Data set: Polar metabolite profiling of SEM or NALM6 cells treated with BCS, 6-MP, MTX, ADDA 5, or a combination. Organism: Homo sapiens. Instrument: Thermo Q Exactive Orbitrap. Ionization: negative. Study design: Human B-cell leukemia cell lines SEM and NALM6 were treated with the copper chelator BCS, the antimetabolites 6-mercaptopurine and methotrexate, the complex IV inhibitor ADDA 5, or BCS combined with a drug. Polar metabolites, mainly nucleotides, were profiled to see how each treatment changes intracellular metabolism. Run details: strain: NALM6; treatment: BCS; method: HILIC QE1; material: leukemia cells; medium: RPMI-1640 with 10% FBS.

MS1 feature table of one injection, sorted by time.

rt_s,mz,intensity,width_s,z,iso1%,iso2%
478,379.052,1.0e6,5,1,4,-
478,130.023,9.7e5,6,-,-,-
478,233.030,9.6e5,8,-,-,-
478,231.062,9.1e5,6,-,-,-
478,426.938,8.3e5,5,-,-,-
478,283.265,8.2e5,5,-,-,-
478,472.056,8.2e5,4,-,-,-
478,217.035,8.0e5,6,-,-,-
478,235.046,7.5e5,6,-,-,-
478,334.077,7.0e5,5,-,-,-
478,397.964,6.9e5,4,-,-,-
478,393.080,6.6e5,5,-,-,-
478,276.988,6.5e5,6,-,-,-
478,392.052,6.3e5,5,-,-,-
478,287.041,6.3e5,4,-,-,-
478,436.083,6.2e5,5,-,-,-
478,389.034,6.1e5,8,-,-,-
478,110.991,5.7e5,10,-,-,-
478,272.089,5.5e5,5,-,-,-
478,429.049,5.4e5,4,-,-,-
478,431.077,5.2e5,5,-,-,-
478,293.176,5.0e5,5,-,-,-
478,139.004,5.0e5,6,-,-,-
478,345.028,4.9e5,4,-,-,-
478,263.003,4.7e5,4,-,-,-
478,316.035,4.7e5,3,-,-,-
478,450.090,4.2e5,5,-,-,-
480,214.036,2.3e6,6,-,-,-
480,365.037,2.3e6,5,-,-,-
480,357.028,8.6e5,4,-,-,-
480,85.004,8.5e5,19,-,-,-
480,245.972,7.3e5,5,-,-,-
480,330.980,5.1e5,5,-,-,-
480,321.002,4.2e5,5,-,-,-
483,175.089,2.7e6,10,-,-,-
486,300.040,6.5e6,3,-,-,-
486,111.009,5.8e6,24,-,-,-
486,353.993,3.9e6,3,1,4,1
486,406.009,3.1e6,3,1,3,-
486,331.072,3.1e6,4,-,-,-
